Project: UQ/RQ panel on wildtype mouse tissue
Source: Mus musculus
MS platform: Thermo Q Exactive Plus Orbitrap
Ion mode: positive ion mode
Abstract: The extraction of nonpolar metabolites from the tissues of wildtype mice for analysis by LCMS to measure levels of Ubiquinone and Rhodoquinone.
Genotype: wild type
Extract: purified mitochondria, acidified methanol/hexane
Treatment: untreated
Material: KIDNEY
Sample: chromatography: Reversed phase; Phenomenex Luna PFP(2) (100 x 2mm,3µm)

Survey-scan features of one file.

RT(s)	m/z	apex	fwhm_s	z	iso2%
1	810.602	2.1e5	0	-	-
4	836.521	4.5e5	2	-	-
4	837.523	2.5e5	5	-	-
7	822.468	2.3e5	22	-	-
8	836.522	4.5e5	2	-	-
8	836.522	4.9e5	1	-	-
19	836.524	4.9e5	15	-	-
23	837.526	2.7e5	18	-	-
26	837.553	1.9e5	1	-	-
28	792.829	2.5e5	3	-	-
28	872.709	3.9e5	3	-	-
29	836.626	6.5e5	1	-	-
29	809.591	1.3e6	4	1	-
29	898.724	5.4e5	3	1	-
29	805.555	3.0e5	4	-	-
29	731.606	2.0e5	5	-	-
29	924.737	1.9e5	3	1	-
29	818.603	8.0e6	4	1	17
29	830.568	1.7e6	4	1	-
29	900.738	1.1e6	4	1	17
29	864.592	3.6e5	4	1	22
29	792.896	3.3e5	4	1	-
29	792.279	2.7e5	3	-	-
29	788.632	2.5e5	3	-	-
29	792.342	2.0e5	2	1	-
29	813.675	1.8e5	4	-	-
29	834.601	1.5e6	4	1	-
29	744.554	1.3e6	13	-	-
29	786.584	5.4e5	4	1	-
29	926.755	4.2e5	3	1	20
29	837.608	2.9e5	2	-	-
29	874.724	2.8e5	3	1	-
29	873.708	2.2e5	4	-	-
29	989.659	3.5e5	1	1	25
29	745.558	5.8e5	13	-	-
30	836.550	4.0e5	2	1	-
30	720.293	1.9e5	2	1	-
31	715.303	6.8e6	1	1	21
31	975.382	1.9e6	1	1	31
31	953.400	1.5e6	1	1	29
31	996.667	2.7e5	1	1	21
31	773.217	1.9e5	1	1	-
31	615.229	1.7e5	1	2	-
31	737.285	4.5e6	1	1	23
31	769.232	1.0e6	1	1	44
31	753.252	6.0e5	1	1	26
31	740.280	3.2e5	1	1	21
31	956.635	1.9e5	2	-	-
31	982.653	2.6e5	2	1	29
31	759.267	1.6e5	1	-	-
37	836.528	5.6e5	43	-	-
37	856.531	2.4e5	36	1	-
37	884.522	2.1e5	45	-	-
38	776.558	4.4e6	69	1	-
38	868.476	2.0e5	40	-	-
39	768.846	1.7e5	41	1	-
39	771.563	6.3e5	53	-	-
39	750.542	1.9e5	48	-	-
39	724.529	1.7e5	110	-	-
42	792.588	1.8e7	56	1	16
42	758.569	3.5e6	53	1	-
42	818.604	2.9e6	61	1	16
42	784.596	1.8e6	64	-	-
42	814.564	1.2e6	58	1	-
42	786.594	2.4e5	45	-	-
42	720.552	1.8e5	54	-	-
42	808.596	9.9e5	34	1	-
42	810.579	2.0e5	19	-	-
43	811.670	4.0e5	15	-	-
43	785.590	7.8e5	62	-	-
43	909.544	3.6e5	47	-	-
43	812.668	1.8e5	60	1	-
43	928.591	6.1e5	140	-	-
44	905.595	8.4e5	101	-	-
44	911.560	3.9e5	152	-	-
44	910.549	1.9e5	14	-	-
44	830.569	1.2e6	51	-	-
44	929.596	3.9e5	129	1	-
44	831.572	6.2e5	51	-	-
44	912.570	2.1e5	158	-	-
46	798.538	2.7e5	51	1	24
50	742.545	1.6e5	70	-	-
51	810.543	1.7e5	3	-	-
52	811.677	2.8e5	1	-	-
53	811.665	3.3e5	2	-	-
53	811.676	3.1e5	2	-	-
54	796.586	2.6e5	58	1	-
54	751.519	2.3e5	2	-	-
56	708.488	2.0e5	2	1	14
56	811.665	3.2e5	2	-	-
57	664.462	3.0e5	2	1	11
59	620.436	3.4e5	2	1	-
59	810.577	1.7e5	6	-	-
60	811.677	3.4e5	2	-	-
60	810.540	1.7e5	5	-	-
60	788.519	1.7e5	13	-	-
61	811.665	3.1e5	3	-	-
65	809.580	2.9e5	2	-	-
65	811.665	2.9e5	1	-	-
66	810.530	1.8e5	4	-	-
67	809.581	2.9e5	6	1	-
67	811.665	2.7e5	1	-	-
68	808.574	6.5e5	2	-	-
69	811.665	2.9e5	1	-	-
69	856.538	1.8e5	1	-	-
69	811.678	3.0e5	29	-	-
70	856.548	1.7e5	1	-	-
71	808.598	6.2e5	1	-	-
71	856.556	1.6e5	2	-	-
73	856.545	1.7e5	3	-	-
75	808.574	6.5e5	2	-	-
76	856.558	1.7e5	3	-	-
77	808.574	6.1e5	1	-	-
79	836.530	5.3e5	6	-	-
80	767.545	2.1e5	128	-	-
82	856.568	1.8e5	6	-	-
84	808.575	5.4e5	1	-	-
88	808.599	5.7e5	1	-	-
91	808.574	5.6e5	5	-	-
91	744.554	4.1e6	91	-	-
91	746.562	5.8e5	97	-	-
92	745.557	1.9e6	89	-	-
92	603.533	4.6e5	124	-	-
92	780.554	1.1e6	80	-	-
93	781.557	5.2e5	76	-	-
94	808.599	5.8e5	4	-	-
94	811.664	2.4e5	1	-	-
96	604.537	2.1e5	110	-	-
97	808.574	4.9e5	9	-	-
102	784.599	9.7e5	1	-	-
102	836.553	5.5e5	26	-	-
103	784.581	1.0e6	3	-	-
106	784.581	9.4e5	1	-	-
106	808.598	5.4e5	3	-	-
108	629.547	7.6e5	200	-	-
108	811.684	2.3e5	12	-	-
109	906.612	5.5e5	171	-	-
110	836.568	5.1e5	1	-	-
111	810.594	1.9e5	2	-	-
113	811.662	2.0e5	1	-	-
114	907.619	2.7e5	134	-	-
115	811.660	1.9e5	1	-	-
116	630.552	3.2e5	176	-	-
119	889.579	3.0e5	195	-	-
119	810.529	2.6e5	47	-	-
119	810.595	2.2e5	2	-	-
123	702.543	9.2e5	91	-	-
124	811.655	2.1e5	33	-	-
125	784.598	1.1e6	3	-	-
125	765.561	4.2e5	76	-	-
127	752.559	3.2e6	95	1	-
127	703.551	4.7e5	102	-	-
127	810.541	2.4e5	2	-	-
132	764.557	8.4e5	86	-	-
133	774.538	2.4e5	142	-	-
134	784.598	1.1e6	7	-	-
140	758.223	2.5e5	221	-	-
160	836.579	8.7e5	71	-	-
160	806.886	1.7e5	4	-	-
160	619.498	1.8e5	3	1	-
161	856.583	6.3e5	6	-	-
161	828.550	2.9e6	6	1	-
161	784.596	1.2e6	6	-	-
161	810.610	1.1e6	7	-	-
161	840.577	2.1e5	8	1	21
161	857.586	3.6e5	6	-	-
164	784.579	8.5e5	10	-	-
168	810.592	8.2e5	5	-	-
176	784.579	8.8e5	1	-	-
176	784.597	9.8e5	5	-	-
200	701.561	2.0e5	54	-	-
229	759.220	1.7e5	219	-	-
229	836.532	1.3e6	37	-	-
232	812.539	1.9e6	201	-	-
233	900.557	1.7e5	144	-	-
233	837.559	6.9e5	3	-	-
233	623.503	2.2e5	148	-	-
235	813.544	1.0e6	209	-	-
235	755.575	2.1e5	21	-	-
236	828.550	2.6e6	7	1	-
237	854.567	2.6e5	8	1	-
237	804.555	1.2e6	6	1	-
237	756.553	1.1e6	9	1	-
237	856.582	5.6e5	7	1	54
237	815.568	4.4e5	9	-	-
237	927.758	3.1e5	14	-	-
237	718.573	2.3e5	15	1	73
238	806.569	4.8e7	14	1	23
238	782.569	2.1e7	13	1	19
238	734.569	1.7e7	14	1	11
238	792.589	1.2e7	13	1	25
238	810.600	1.1e7	14	1	-
238	834.599	1.1e7	14	1	-
238	760.585	9.1e6	14	1	-
238	832.582	4.5e6	13	1	-
238	758.569	2.7e6	15	1	-
238	818.603	2.4e6	14	1	22
238	778.574	2.1e6	14	1	35
238	790.572	1.9e6	15	1	-
238	816.584	1.8e6	14	1	-
238	732.554	1.5e6	14	1	-
238	766.565	7.2e5	15	1	-
238	764.553	6.1e5	7	-	-
238	796.598	4.6e5	15	-	-
238	706.538	4.6e5	14	1	-
238	872.711	4.0e5	15	1	-
238	838.605	3.7e5	5	-	-
238	772.586	3.2e5	17	1	-
238	924.743	2.7e5	14	-	-
238	860.613	2.3e5	12	1	-
238	782.868	1.6e5	12	-	-
238	822.610	1.6e5	16	-	-
238	812.550	1.7e6	8	-	-
238	728.559	6.5e5	65	1	-
238	799.673	1.8e5	16	1	26
239	813.674	2.1e5	15	-	-
239	815.701	3.3e5	18	-	-
239	746.578	3.1e5	17	-	-
239	704.567	2.0e5	16	1	-
240	762.485	1.4e6	4	1	-
240	786.602	6.7e5	14	-	-
240	797.597	1.8e5	16	-	-
240	787.594	1.7e5	10	-	-
240	754.570	5.1e5	22	-	-
240	806.253	2.3e5	7	-	-
241	898.726	6.4e5	15	1	-
241	730.572	2.2e5	22	1	-
243	836.622	3.4e6	11	1	13
243	900.739	1.6e6	15	1	16
243	926.756	5.3e5	15	-	-
243	874.724	3.9e5	14	1	-
244	738.505	1.9e6	6	1	18
246	722.505	1.9e5	11	1	-
246	678.479	1.7e5	16	1	-
246	788.519	2.5e6	6	1	-
246	628.195	1.7e6	2	1	44
248	648.389	1.9e5	4	1	-
249	986.716	1.7e5	4	1	-
249	672.522	2.0e5	14	1	-
250	628.498	1.8e5	11	-	-
252	970.720	1.9e5	4	1	-
252	708.487	1.8e5	22	-	-
255	702.215	2.0e6	2	1	52
255	632.395	9.4e5	2	1	-
255	615.369	7.0e5	2	1	12
255	934.566	2.3e5	7	-	-
256	603.458	2.1e5	12	2	-
256	632.987	1.7e5	12	2	-
257	661.507	3.2e5	10	2	-
257	962.631	2.6e5	4	1	29
258	656.511	1.7e5	8	1	-
258	632.485	2.5e5	12	-	-
260	682.451	4.2e5	2	-	-
260	710.491	1.9e5	4	-	-
260	647.420	2.6e5	4	1	-
261	719.547	3.4e5	9	2	-
261	690.526	3.4e5	11	2	-
261	664.458	2.9e5	29	-	-
261	620.436	2.2e5	31	-	-
262	695.444	8.2e5	2	-	-
262	712.468	6.3e5	3	-	-
262	748.568	3.7e5	9	2	-
262	641.367	3.3e5	37	1	-
262	777.587	3.1e5	7	2	-
262	729.418	3.0e5	68	1	-
262	740.495	2.6e5	2	-	-
262	807.111	1.8e5	7	1	15
262	773.444	1.7e5	23	-	-
262	679.449	3.7e6	3	-	-
262	696.473	2.1e6	3	1	-
262	724.505	6.7e5	2	1	-
262	681.458	4.4e5	2	-	-
262	972.737	3.7e5	5	1	-
262	994.718	3.0e5	6	1	-
263	776.233	1.5e6	3	1	62
263	753.540	2.0e5	2	-	-
265	835.616	2.3e5	6	-	-
268	647.423	2.7e6	2	1	-
268	623.384	2.2e5	2	1	-
268	649.404	1.3e6	4	1	10
268	694.459	3.6e5	4	1	15
269	666.426	2.3e5	3	1	-
270	661.562	2.5e5	3	-	-
271	850.254	4.5e5	3	1	69
271	888.638	3.8e5	5	1	26
271	718.604	3.5e5	2	-	-
271	672.540	3.0e5	4	1	-
271	632.526	2.9e5	3	1	-
271	792.584	2.9e6	5	1	-
271	785.670	5.0e5	2	-	-
271	996.731	4.4e5	5	1	21
271	766.659	4.1e5	3	1	-
271	724.553	3.9e5	2	-	-
271	685.392	3.2e5	32	-	-
271	849.626	2.4e5	4	1	-
271	615.495	2.1e5	5	-	-
271	995.718	1.9e5	5	-	-
271	822.629	1.8e5	5	1	-
271	868.694	1.7e5	7	-	-
271	756.554	1.6e5	5	-	-
271	869.694	1.6e5	5	-	-
272	806.567	1.3e7	4	1	-
272	810.684	7.5e6	2	1	-
272	782.569	7.0e6	4	1	13
272	832.672	5.7e6	5	1	-
272	734.569	5.2e6	4	1	12
272	641.514	4.6e6	3	-	-
272	834.590	3.7e6	4	1	-
272	760.585	3.6e6	4	1	-
272	788.519	3.2e6	3	1	-
272	738.505	2.4e6	3	1	23
272	810.589	2.2e6	6	1	-
272	764.522	2.2e6	3	1	-
272	836.611	2.0e6	4	1	14
272	768.553	1.9e6	3	1	-
272	900.744	1.4e6	4	1	-
272	758.570	1.2e6	4	1	-
272	630.621	1.2e6	4	-	-
272	974.749	1.1e6	3	1	-
272	790.556	1.1e6	3	1	-
272	667.529	9.0e5	3	1	-
272	818.601	8.8e5	5	1	-
272	752.556	8.5e5	3	1	-
272	784.678	8.0e5	2	-	-
272	778.571	7.9e5	4	1	-
272	744.567	6.8e5	5	1	-
272	776.556	5.9e5	3	1	-
272	898.730	5.8e5	4	1	-
272	648.629	5.8e5	3	1	-
272	679.459	5.5e5	4	-	-
272	732.551	5.3e5	4	1	-
272	926.762	5.1e5	4	1	21
272	728.562	5.1e5	3	1	-
272	972.736	5.0e5	4	1	-
272	766.545	4.8e5	4	-	-
272	754.567	4.6e5	3	1	-
272	762.609	4.2e5	4	-	-
272	781.575	4.2e5	2	-	-
272	746.580	4.1e5	4	1	-
272	872.714	3.6e5	4	1	-
272	625.514	3.6e5	2	-	-
272	651.534	3.2e5	3	-	-
272	956.733	3.2e5	3	1	24
272	613.481	3.1e5	2	1	37
272	632.633	2.9e5	4	-	-
272	692.514	2.7e5	5	-	-
272	601.519	2.7e5	2	1	-
272	702.547	2.5e5	4	-	-
272	750.516	2.4e5	3	-	-
272	924.758	2.3e5	4	1	-
272	647.501	2.3e5	3	-	-
272	821.570	2.2e5	2	-	-
272	796.551	2.2e5	2	-	-
272	804.576	2.1e5	7	1	-
272	706.529	2.1e5	4	-	-
272	749.518	2.0e5	5	-	-
272	767.535	1.9e5	5	-	-
272	649.518	1.9e5	3	-	-
272	627.531	1.8e5	4	-	-
272	748.518	1.7e5	4	-	-
272	796.674	1.7e5	3	-	-
272	658.540	6.7e6	4	1	13
272	663.497	3.6e6	3	-	-
272	617.514	1.9e6	2	1	-
272	684.554	1.3e6	4	1	-
272	623.502	8.3e5	2	1	-
272	639.495	6.7e5	3	1	-
272	689.508	6.5e5	3	1	-
272	643.519	6.0e5	3	-	-
272	665.504	4.9e5	5	-	-
272	668.652	4.5e5	3	1	-
272	608.524	3.3e5	3	-	-
272	615.584	1.6e5	7	1	-
273	634.540	1.3e6	3	1	-
273	680.478	3.4e5	5	-	-
273	603.536	2.8e5	11	-	-
274	607.392	1.4e6	3	1	9
274	691.517	7.2e5	5	-	-
274	852.695	4.9e5	4	-	-
274	937.813	4.5e5	4	1	-
274	652.449	3.7e5	2	-	-
274	705.523	2.7e5	6	-	-
274	686.566	1.4e6	3	1	-
274	932.868	6.6e5	3	1	20
274	700.574	4.9e5	4	1	-
274	714.595	2.7e5	2	1	-
276	696.474	3.7e5	2	1	-
276	679.449	3.7e5	2	-	-
276	623.383	1.6e5	2	-	-
277	718.538	3.1e5	4	-	-
277	719.541	2.3e5	10	-	-
277	618.585	2.2e5	6	1	-
277	939.826	6.7e5	4	1	19
277	688.593	5.4e5	4	1	-
277	693.541	3.8e5	2	1	-
277	961.803	2.7e5	4	1	-
278	644.599	1.7e6	3	1	12
278	647.459	1.3e6	2	1	11
278	626.589	1.2e6	4	1	12
278	666.577	3.4e5	2	1	-
